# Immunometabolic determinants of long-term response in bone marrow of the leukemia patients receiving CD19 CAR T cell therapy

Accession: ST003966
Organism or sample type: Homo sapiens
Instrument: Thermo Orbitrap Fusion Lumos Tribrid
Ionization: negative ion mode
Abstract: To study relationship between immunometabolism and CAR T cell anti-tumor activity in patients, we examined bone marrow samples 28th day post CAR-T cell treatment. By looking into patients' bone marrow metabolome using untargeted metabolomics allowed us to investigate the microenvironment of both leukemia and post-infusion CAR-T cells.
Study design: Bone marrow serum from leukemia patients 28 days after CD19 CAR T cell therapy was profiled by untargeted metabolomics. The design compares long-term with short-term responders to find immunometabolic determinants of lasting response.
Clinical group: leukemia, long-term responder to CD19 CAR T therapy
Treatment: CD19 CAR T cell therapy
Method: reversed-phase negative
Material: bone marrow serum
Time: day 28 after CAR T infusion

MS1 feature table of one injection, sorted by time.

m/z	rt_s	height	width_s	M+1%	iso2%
529.0309	759	1.3e6	130	-	-
436.9869	759	1.2e6	47	-	-
478.9965	759	1.1e6	34	-	-
511.0214	759	8.6e5	34	-	-
362.9887	759	6.5e5	65	-	-
370.9780	759	6.0e5	20	-	-
641.0467	759	4.0e5	9	-	-
415.0023	759	1.2e6	125	-	-
430.9961	759	1.2e6	56	-	-
561.0376	759	1.1e6	43	-	-
525.0188	759	1.1e6	35	-	-
437.0050	759	1.1e6	44	-	-
457.0117	759	1.1e6	28	-	-
382.9954	759	1.0e6	111	-	-
577.0324	759	9.8e5	34	-	-
557.0254	759	9.5e5	34	-	-
499.0211	759	9.3e5	68	-	-
372.9913	759	9.0e5	76	-	-
442.9963	759	8.9e5	34	-	-
340.9848	759	7.9e5	63	-	-
360.9917	759	7.7e5	111	-	-
352.9861	759	7.5e5	110	-	-
549.0382	759	7.3e5	34	-	-
593.0449	759	6.9e5	26	-	-
637.0347	759	6.7e5	9	-	-
412.9870	759	6.6e5	49	-	-
563.0347	759	6.1e5	33	-	-
416.9811	759	4.9e5	37	-	-
597.0562	759	4.4e5	18	-	-
721.0324	759	4.3e5	4	-	-
258.9815	759	4.1e5	9	-	-
571.0417	759	3.9e5	36	-	-
542.9906	759	3.8e5	7	-	-
406.9775	759	3.8e5	6	-	-
306.9825	759	3.7e5	47	-	-
621.0195	759	3.5e5	5	-	-
386.9894	760	1.3e6	125	-	-
485.0247	760	1.3e6	50	-	-
428.9994	760	1.2e6	64	-	-
517.0311	760	9.9e5	39	-	-
494.9907	760	7.2e5	27	-	-
390.9828	760	5.4e5	34	-	-
394.9771	760	5.2e5	26	-	-
673.0150	760	4.5e5	5	-	-
523.0404	760	3.8e5	41	-	-
268.9852	761	7.1e5	111	-	-
404.9808	761	6.7e5	62	-	-
414.9842	761	5.7e5	44	-	-
142.9925	761	5.0e5	89	-	-
434.9904	761	1.3e6	33	-	-
380.9977	761	1.3e6	43	-	-
583.0401	761	1.2e6	26	-	-
445.0117	761	1.1e6	64	-	-
170.9875	761	1.0e6	112	-	-
396.9925	761	9.2e5	123	-	-
348.9917	761	8.6e5	126	-	-
647.0520	761	6.1e5	17	-	-
366.9829	761	6.1e5	37	-	-
625.0508	761	5.2e5	20	-	-
282.9812	761	5.1e5	81	-	-
464.9808	761	4.7e5	29	-	-
551.0337	762	1.4e6	43	-	-
493.0123	762	1.2e6	37	-	-
432.9930	762	1.0e6	43	-	-
394.9955	762	8.9e5	128	-	-
444.9936	762	8.1e5	38	-	-
364.9855	762	6.1e5	76	-	-
128.9968	762	4.7e5	83	-	-
294.9826	762	4.6e5	109	-	-
144.9918	762	1.2e6	106	-	-
461.0060	762	1.2e6	63	-	-
392.9982	762	9.0e5	75	-	-
402.9842	762	9.0e5	33	-	-
404.9987	762	8.6e5	70	-	-
695.0181	762	7.1e5	9	-	-
162.9988	762	5.0e5	42	-	-
576.9936	762	4.8e5	4	-	-
621.0004	762	4.2e5	5	-	-
428.9808	762	3.6e5	2	-	-
447.0089	763	1.1e6	124	-	-
476.9999	763	1.1e6	33	-	-
643.0409	763	9.4e5	25	-	-
400.9867	763	7.9e5	44	-	-
589.0324	763	7.1e5	25	-	-
705.0227	763	5.1e5	10	-	-
545.0255	764	1.3e6	34	-	-
463.0025	764	1.2e6	34	-	-
398.9895	764	9.4e5	34	-	-
593.0068	764	8.8e5	27	-	-
426.9837	764	8.2e5	33	-	-
615.0465	764	8.2e5	25	-	-
571.0227	764	6.0e5	29	-	-
431.0333	764	3.8e5	7	-	-
476.9806	764	3.7e5	8	-	-
657.0563	764	3.5e5	9	-	-
134.8946	764	7.4e5	12	-	-
173.0030	764	3.9e5	6	-	-
164.9968	764	3.8e5	64	-	-
221.0040	764	3.1e5	8	-	-
397.0303	766	3.8e5	7	-	-
